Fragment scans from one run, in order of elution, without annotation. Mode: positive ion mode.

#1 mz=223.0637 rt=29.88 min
mz: [61.346,69.542,72.794,75.544,84.550,89.143,89.461,90.910,138.287,141.110,148.712,172.632,223.064]
I: [22,21,21,19,20,23,25,21,24,24,26,24,100]

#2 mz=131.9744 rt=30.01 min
mz: [55.936,60.045,62.930,75.932,86.097,88.005,89.003,90.904,97.010,98.008,99.004,100.015,100.025,106.015,107.013,108.914,115.964,118.035,121.966,122.020,126.925]
I: [4,4,23,4,44,35,16,45,100,30,9,6,10,19,7,8,22,9,32,17,9]

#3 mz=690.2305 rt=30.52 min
mz: [75.936,89.060,92.009,96.997,124.029,133.086,170.898,177.112,316.772,319.153,346.111,391.037,409.047,435.061,479.089,489.570,566.471,673.205,690.225]
I: [6,100,7,7,6,51,7,8,7,6,6,97,14,21,19,8,8,69,17]

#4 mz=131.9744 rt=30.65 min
mz: [50.923,55.935,62.930,75.935,86.097,88.005,89.003,90.904,96.913,97.010,98.008,99.004,100.025,106.015,108.914,115.964,117.960,118.035,121.966,122.019,126.924]
I: [5,7,37,7,41,34,9,86,6,100,35,10,13,14,13,20,7,6,42,20,15]

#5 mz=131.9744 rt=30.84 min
mz: [55.935,62.930,86.097,88.005,89.003,90.904,90.949,97.010,98.008,100.025,106.015,107.013,115.902,115.964,118.035,121.966,122.020,126.924]
I: [6,37,54,39,11,80,5,100,47,12,19,8,6,23,7,43,15,13]

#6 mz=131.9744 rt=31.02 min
mz: [62.930,79.000,86.097,88.005,89.003,90.904,90.948,97.010,98.008,99.004,100.014,100.025,106.015,107.013,108.914,115.964,116.972,117.960,118.035,121.966,122.019,126.925]
I: [18,3,25,48,10,39,3,100,26,4,5,8,16,5,4,19,4,9,3,20,10,12]

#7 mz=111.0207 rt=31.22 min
mz: [55.055,69.071,69.935,78.995,79.000,83.050,87.005,88.005,96.010,97.010,106.015,111.021]
I: [3,5,2,11,2,2,8,53,3,100,16,18]

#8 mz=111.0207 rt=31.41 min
mz: [55.055,69.071,69.935,78.995,78.999,83.050,87.005,88.005,96.010,97.010,106.015,111.021]
I: [3,4,3,17,3,2,6,48,3,100,17,21]

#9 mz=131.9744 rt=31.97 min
mz: [55.935,57.972,62.930,86.097,88.005,89.003,90.904,97.010,98.008,99.004,100.025,106.015,107.013,108.914,115.965,116.972,118.036,121.966,122.019,126.925,131.974]
I: [5,3,16,44,57,16,60,100,32,4,8,24,8,4,20,8,5,31,10,11,4]

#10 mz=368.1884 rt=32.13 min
mz: [91.022,107.026,259.061,305.119,307.136,309.150,325.146,327.162,345.172]
I: [5,5,6,11,31,71,21,100,8]

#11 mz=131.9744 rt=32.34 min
mz: [59.913,62.930,75.937,86.097,88.005,89.003,90.904,97.010,98.008,100.015,100.025,106.015,107.013,108.914,115.964,116.972,117.960,118.035,121.966,122.020,125.961,126.925]
I: [3,19,3,29,33,11,37,100,44,9,5,27,7,4,20,9,6,6,21,11,4,11]

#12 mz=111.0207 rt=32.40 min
mz: [69.071,69.935,78.995,79.000,87.004,88.005,96.010,97.010,106.015,111.021]
I: [3,5,12,4,7,54,2,100,16,20]

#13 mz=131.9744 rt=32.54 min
mz: [62.930,62.933,79.000,86.097,88.005,89.003,90.904,97.010,98.008,100.014,100.025,106.015,107.013,108.915,115.964,116.973,117.960,118.035,121.966,122.020,123.858,126.925]
I: [20,3,5,34,48,20,32,100,36,3,7,17,8,5,21,7,5,5,27,8,3,11]

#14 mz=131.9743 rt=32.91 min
mz: [55.935,62.930,79.000,86.097,88.005,89.003,90.904,97.010,98.008,100.025,106.015,107.013,108.915,109.020,115.964,116.972,117.960,118.968,121.967,122.020,126.925]
I: [5,24,4,40,50,18,30,100,34,13,24,7,5,4,29,4,5,5,26,8,6]

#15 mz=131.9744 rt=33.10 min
mz: [62.930,68.897,73.994,75.981,85.044,86.097,88.005,89.003,89.915,90.904,97.010,98.008,100.025,106.015,107.013,108.914,115.964,117.960,118.035,121.966,122.020,126.925]
I: [35,4,5,4,5,59,53,16,4,50,100,34,14,10,6,16,23,6,7,41,8,8]

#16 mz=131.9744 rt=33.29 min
mz: [55.935,62.930,75.937,86.097,88.005,89.003,90.904,90.948,97.010,98.008,100.025,106.015,108.915,111.851,115.842,115.964,116.973,117.959,118.036,121.966,122.020,126.925]
I: [4,34,4,40,39,18,40,4,100,27,7,13,5,5,4,21,5,5,8,29,10,5]

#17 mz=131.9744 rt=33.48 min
mz: [55.935,62.930,79.000,83.107,86.097,88.005,89.002,90.904,97.010,98.008,100.025,100.981,106.015,107.013,108.914,115.964,116.972,117.960,120.064,121.966,126.925]
I: [6,36,5,5,59,57,16,45,100,49,11,4,22,12,11,27,9,6,4,33,7]

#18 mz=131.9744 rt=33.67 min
mz: [62.930,79.000,86.097,88.005,89.002,90.904,97.010,98.008,100.025,106.015,107.013,108.914,109.020,115.964,116.972,117.960,118.036,121.966,122.020,124.133,126.086,126.925]
I: [19,4,34,54,15,28,100,31,6,23,7,4,3,19,5,7,3,21,3,3,3,4]

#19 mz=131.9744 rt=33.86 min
mz: [62.930,86.097,88.005,89.003,90.904,97.010,98.008,100.025,106.015,107.013,108.914,115.964,116.972,117.960,118.035,118.968,121.966,126.925]
I: [26,50,53,18,35,100,43,8,16,4,5,19,5,6,6,4,31,8]

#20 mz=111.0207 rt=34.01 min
mz: [55.055,69.071,78.995,79.000,87.005,88.005,96.010,97.010,106.015,111.021]
I: [11,33,8,2,4,52,3,100,13,13]

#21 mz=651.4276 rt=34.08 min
mz: [50.971,75.977,89.060,92.013,255.068,290.327,299.007,333.152,335.167,346.311,349.083,353.177,439.838,646.665]
I: [4,4,14,5,8,6,5,14,100,5,5,100,6,6]

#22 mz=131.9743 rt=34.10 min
mz: [62.930,69.071,75.938,86.097,88.005,89.003,90.904,97.010,98.008,100.014,100.025,106.015,109.017,115.964,116.972,117.960,118.035,121.966,122.020]
I: [22,3,3,39,39,23,20,100,36,4,8,21,4,20,6,6,6,26,4]

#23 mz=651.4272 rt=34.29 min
mz: [127.157,244.113,247.177,259.062,269.080,283.116,331.135,333.151,335.167,336.170,351.166,353.177,354.181,416.206,481.471,638.752,651.420]
I: [2,3,3,6,3,3,6,16,97,8,5,100,10,3,3,3,6]

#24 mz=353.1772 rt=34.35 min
mz: [66.918,81.071,90.949,92.011,201.036,233.081,237.058,259.062,269.083,281.097,283.114,331.135,333.151,335.167,335.208,351.161,353.177]
I: [3,5,3,6,3,32,4,7,3,3,6,10,15,100,4,7,72]

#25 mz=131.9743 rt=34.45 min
mz: [62.930,69.995,79.000,86.097,88.005,89.003,90.904,92.012,97.010,98.008,100.014,100.025,106.015,107.013,109.020,115.964,116.972,117.960,118.036,118.968,121.966,122.020]
I: [11,2,2,28,50,16,13,3,100,30,4,5,18,6,3,23,4,7,2,2,14,4]

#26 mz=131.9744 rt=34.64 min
mz: [62.930,86.097,88.005,89.003,90.904,92.010,97.010,98.008,100.025,106.015,107.013,108.914,115.964,116.973,117.960,118.035,121.966,122.019,126.924]
I: [24,46,53,17,39,9,100,35,10,17,11,6,23,7,6,7,29,5,7]

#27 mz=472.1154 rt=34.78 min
mz: [69.042,110.122,163.028,174.073,174.101,202.236,207.054,233.069,236.150,251.079,277.096,354.148,372.991,428.091,433.995,450.101,472.115]
I: [4,5,8,6,5,4,11,7,9,7,7,5,5,5,5,11,100]

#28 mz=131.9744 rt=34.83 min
mz: [62.930,79.000,86.097,88.005,89.003,90.904,97.010,98.008,99.004,100.015,100.025,106.015,107.013,107.979,108.914,115.964,116.972,117.960,118.035,121.966,122.020,126.924]
I: [14,2,31,41,16,14,100,31,3,3,5,17,6,2,2,21,6,7,4,16,9,3]

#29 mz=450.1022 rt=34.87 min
mz: [50.011,78.099,116.987,139.052,161.065,163.871,174.071,207.054,233.071,277.095,332.325,428.086,450.102]
I: [5,4,4,4,13,4,4,7,4,4,4,6,100]

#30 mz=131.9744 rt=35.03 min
mz: [56.931,60.045,62.930,86.097,88.005,89.002,90.904,97.010,98.008,100.015,100.025,106.015,107.013,109.020,115.964,117.960,118.035,121.966]
I: [3,4,27,50,65,20,19,100,45,4,10,19,6,4,25,8,4,29]

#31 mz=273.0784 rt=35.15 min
mz: [91.099,185.097,198.063,213.128,213.165,255.174,259.081,273.078]
I: [4,7,8,6,4,100,9,19]

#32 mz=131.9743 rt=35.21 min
mz: [62.930,62.933,79.000,86.097,88.005,89.003,90.904,92.013,97.010,98.008,100.015,100.025,106.015,107.013,109.020,115.964,116.972,117.960,118.035,121.966,122.019,126.924]
I: [16,2,3,30,47,16,9,4,100,35,3,3,16,5,3,19,6,7,3,16,2,3]

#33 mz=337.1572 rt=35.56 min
mz: [92.011,108.959,114.037,162.002,189.771,205.067,236.739,251.072,252.132,269.084,271.099,273.115,291.125,309.136,314.142]
I: [6,5,4,4,4,7,5,8,5,8,30,14,100,32,29]

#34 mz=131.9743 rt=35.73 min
mz: [62.930,79.000,79.997,86.097,88.005,89.003,90.904,97.010,98.008,100.014,100.025,106.015,107.013,115.964,116.972,117.960,118.035,121.966]
I: [12,4,4,25,50,21,8,100,41,6,3,24,8,20,6,8,3,14]

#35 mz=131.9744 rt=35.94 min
mz: [62.930,62.933,72.046,79.000,86.097,88.005,89.003,90.904,97.010,98.008,99.004,100.015,100.025,106.015,107.013,115.964,116.972,117.960,118.036,121.967,122.019,126.924]
I: [26,4,2,5,39,47,16,11,100,27,4,4,6,15,6,20,6,4,4,20,3,3]

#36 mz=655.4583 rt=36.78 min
mz: [257.084,271.099,333.151,335.167,336.183,337.182,351.164,353.178,355.193,373.206,619.434,637.452,655.461]
I: [4,3,9,40,5,78,2,11,100,4,3,3,42]

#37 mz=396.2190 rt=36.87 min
mz: [75.936,103.898,119.890,165.036,170.906,179.052,217.145,257.084,260.065,269.081,331.135,333.150,335.166,337.142,337.182,353.176,355.193,373.203]
I: [2,2,2,4,3,2,3,4,3,2,4,9,32,4,76,11,100,10]

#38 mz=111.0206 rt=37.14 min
mz: [55.055,69.071,78.995,79.000,87.005,88.005,97.010,106.015,111.021]
I: [3,3,8,3,4,47,100,21,12]

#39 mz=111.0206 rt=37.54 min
mz: [55.055,69.071,78.995,79.000,87.005,88.005,97.010,106.015,111.021]
I: [2,3,6,2,3,50,100,18,11]

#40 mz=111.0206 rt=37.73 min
mz: [69.071,78.995,79.000,88.005,97.010,106.015,111.021]
I: [4,7,3,54,100,17,11]

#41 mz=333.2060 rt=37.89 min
mz: [58.066,59.070,91.055,92.058,240.269,241.272]
I: [42,6,100,42,16,41]

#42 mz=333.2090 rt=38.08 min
mz: [57.071,58.066,59.070,91.055,92.058,240.269,241.272]
I: [2,44,7,100,40,21,52]

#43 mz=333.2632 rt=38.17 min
mz: [57.071,58.066,59.069,71.086,91.055,92.058,240.269,241.272]
I: [3,42,6,3,100,42,17,39]

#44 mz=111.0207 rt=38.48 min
mz: [55.055,57.071,69.071,78.995,83.086,87.005,88.005,97.010,106.015,111.021]
I: [17,2,67,12,3,4,50,100,16,22]

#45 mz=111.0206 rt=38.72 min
mz: [55.055,69.071,78.995,79.000,88.005,97.010,106.015,111.021]
I: [3,10,9,3,52,100,22,14]

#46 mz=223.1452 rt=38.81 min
mz: [57.071,68.985,71.086,85.102,121.029,126.044,139.039,139.051,148.057,159.868,163.028,166.992,207.054,223.146]
I: [11,2,3,3,100,7,100,18,4,3,9,2,11,32]

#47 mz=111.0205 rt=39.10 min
mz: [55.055,69.071,78.995,88.005,92.010,97.010,106.015,111.021]
I: [2,5,7,52,2,100,19,12]

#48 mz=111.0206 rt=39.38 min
mz: [69.071,78.995,79.000,87.005,88.005,97.010,106.015,111.021]
I: [5,10,2,2,48,100,18,17]

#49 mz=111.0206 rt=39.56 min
mz: [69.071,78.995,88.005,97.010,106.015,111.021]
I: [5,8,37,100,23,11]

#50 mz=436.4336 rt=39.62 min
mz: [57.071,61.011,71.086,75.027,77.042,79.022,81.001,85.102,91.058,93.037,95.017,96.996,103.058,105.074,117.073,131.089,135.084,301.292,315.309,357.355,413.417,436.434]
I: [44,7,43,7,20,36,8,34,25,50,39,7,6,9,39,6,13,15,6,100,9,21]

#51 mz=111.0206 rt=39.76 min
mz: [69.071,78.995,79.000,88.005,97.010,106.015,111.021]
I: [4,7,2,55,100,17,10]

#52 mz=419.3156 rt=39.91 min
mz: [57.071,71.086,75.939,85.102,88.078,121.037,149.023,238.952,339.287]
I: [60,100,6,58,5,6,100,5,6]

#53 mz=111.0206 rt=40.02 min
mz: [55.055,69.071,78.995,88.005,97.010,106.015,111.021]
I: [2,7,8,52,100,18,14]

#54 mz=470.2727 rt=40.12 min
mz: [101.978,117.058,144.044,146.060,162.037,170.907,190.032,325.222,330.178,344.316,345.868,409.868]
I: [4,8,6,9,63,5,100,6,6,5,5,4]

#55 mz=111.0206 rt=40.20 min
mz: [69.071,78.995,79.000,88.005,97.010,106.015,111.021]
I: [6,5,2,48,100,15,9]

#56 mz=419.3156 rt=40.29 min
mz: [53.003,57.071,61.038,71.086,73.955,76.888,85.102,149.023,252.863,316.926,334.257,419.318]
I: [3,54,4,80,4,4,39,100,5,5,5,6]

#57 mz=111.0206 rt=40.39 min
mz: [55.055,69.071,78.995,88.005,97.010,106.015,111.021]
I: [2,8,8,48,100,18,10]

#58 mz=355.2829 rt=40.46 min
mz: [52.028,57.071,71.086,81.071,95.086,100.047,106.892,109.102,245.227,263.236,308.900,355.282]
I: [6,15,8,13,19,7,6,9,9,11,9,100]

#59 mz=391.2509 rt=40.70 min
mz: [57.071,71.086,85.065,88.970,130.980,148.990,149.023,167.001,167.034]
I: [18,16,3,5,8,50,100,33,8]

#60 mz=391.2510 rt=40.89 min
mz: [57.071,71.086,88.970,130.980,148.990,149.023,167.001,167.034,279.126]
I: [19,21,13,17,100,50,74,4,5]

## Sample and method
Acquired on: Q Exactive
Material: sewage sludge
Method: iterative inclusion list acquisition
Project: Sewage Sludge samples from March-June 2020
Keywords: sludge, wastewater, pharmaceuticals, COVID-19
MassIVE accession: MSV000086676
